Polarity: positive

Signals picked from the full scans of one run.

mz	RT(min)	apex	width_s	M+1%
102.129	11.42	3.0e1	59	-
701.324	11.43	7.1e1	7	-
177.057	11.45	5.9e1	18	14
478.294	11.45	3.7e1	4	-
125.965	11.45	3.5e1	8	-
700.311	11.46	5.0e1	10	-
408.261	11.46	3.6e1	3	-
669.293	11.48	4.5e1	14	-
186.984	11.49	6.1e1	6	-
140.952	11.51	5.1e1	8	-
100.959	11.51	3.7e1	14	-
705.299	11.51	3.3e1	2	53
140.990	11.52	1.1e2	4	-
158.964	11.52	3.9e1	6	-
137.968	11.54	4.4e1	11	-
397.385	11.56	1.1e2	22	-
149.933	11.56	9.7e1	33	-
478.295	11.56	3.6e1	8	-
223.989	11.58	3.2e1	20	-
186.983	11.59	6.6e1	9	-
140.997	11.61	8.8e1	6	-
174.961	11.65	3.1e1	11	-
101.507	11.66	9.9e1	514	-
245.881	11.67	4.9e1	23	-
599.419	11.67	3.1e1	8	-
297.081	11.68	3.6e1	10	-
571.469	11.68	3.0e1	6	-
398.385	11.70	3.9e1	23	-
141.987	11.70	4.0e1	27	-
100.960	11.71	4.0e1	13	-
147.938	11.72	1.0e2	6	-
186.981	11.74	6.6e1	9	-
140.996	11.75	9.4e1	18	-
142.992	11.75	4.9e1	5	-
114.961	11.75	3.5e1	5	-
223.986	11.75	2.9e1	9	-
137.967	11.77	4.0e1	6	-
114.956	11.79	3.5e1	6	-
142.989	11.80	4.9e1	3	-
397.384	11.82	1.0e2	34	40
284.910	11.83	4.1e1	7	-
142.991	11.83	3.7e1	7	-
108.907	11.83	3.1e1	7	-
141.958	11.84	3.0e1	8	-
454.291	11.85	7.9e1	5	23
599.425	11.85	3.3e1	6	-
140.953	11.86	5.3e1	5	-
701.318	11.87	4.1e1	6	-
398.391	11.89	3.5e1	7	-
454.293	11.90	7.1e1	15	-
613.416	11.91	8.3e1	13	40
114.959	11.91	3.6e1	15	-
112.518	11.91	4.7e1	11	-
454.298	11.93	7.6e1	12	-
277.180	11.93	6.1e1	6	-
703.299	11.93	2.9e1	6	-
245.880	11.95	4.5e1	13	-
140.955	11.96	4.6e1	4	-
133.976	11.97	5.7e1	53	-
100.961	11.97	4.5e1	7	-
119.961	11.97	2.9e1	4	-
186.982	11.97	6.7e1	16	-
137.966	12.00	4.4e1	60	-
701.302	12.01	3.0e1	9	-
139.989	12.02	8.2e1	178	-
673.291	12.02	6.0e1	6	47
398.385	12.02	3.9e1	15	-
223.989	12.03	3.4e1	10	-
140.953	12.04	5.2e1	26	-
142.990	12.04	4.5e1	5	-
672.284	12.04	2.9e1	6	-
114.956	12.06	2.9e1	3	-
147.935	12.07	1.0e2	33	-
245.881	12.07	5.3e1	14	-
391.282	12.07	3.3e1	13	-
140.994	12.08	1.0e2	6	-
689.290	12.08	6.5e1	8	-
100.958	12.09	4.1e1	6	-
245.884	12.10	5.5e1	5	-
705.284	12.10	4.0e1	9	-
140.951	12.10	3.9e1	7	-
108.908	12.12	3.1e1	10	-
639.279	12.14	3.8e1	5	-
656.280	12.14	3.7e1	6	-
708.227	12.15	4.5e1	4	-
674.220	12.16	1.1e2	3	-
689.247	12.16	1.1e2	2	-
669.264	12.17	5.6e1	15	-
672.273	12.17	3.4e1	5	-
717.266	12.17	3.1e1	5	-
703.278	12.18	5.8e1	3	-
701.272	12.18	4.9e1	7	52
671.279	12.18	4.8e1	15	-
497.338	12.18	3.4e1	12	-
691.226	12.19	7.8e1	6	-
686.286	12.19	4.1e1	9	-
693.232	12.19	3.1e1	11	-
721.231	12.20	8.0e1	9	51
676.233	12.20	7.6e1	9	-
142.991	12.20	4.3e1	25	-
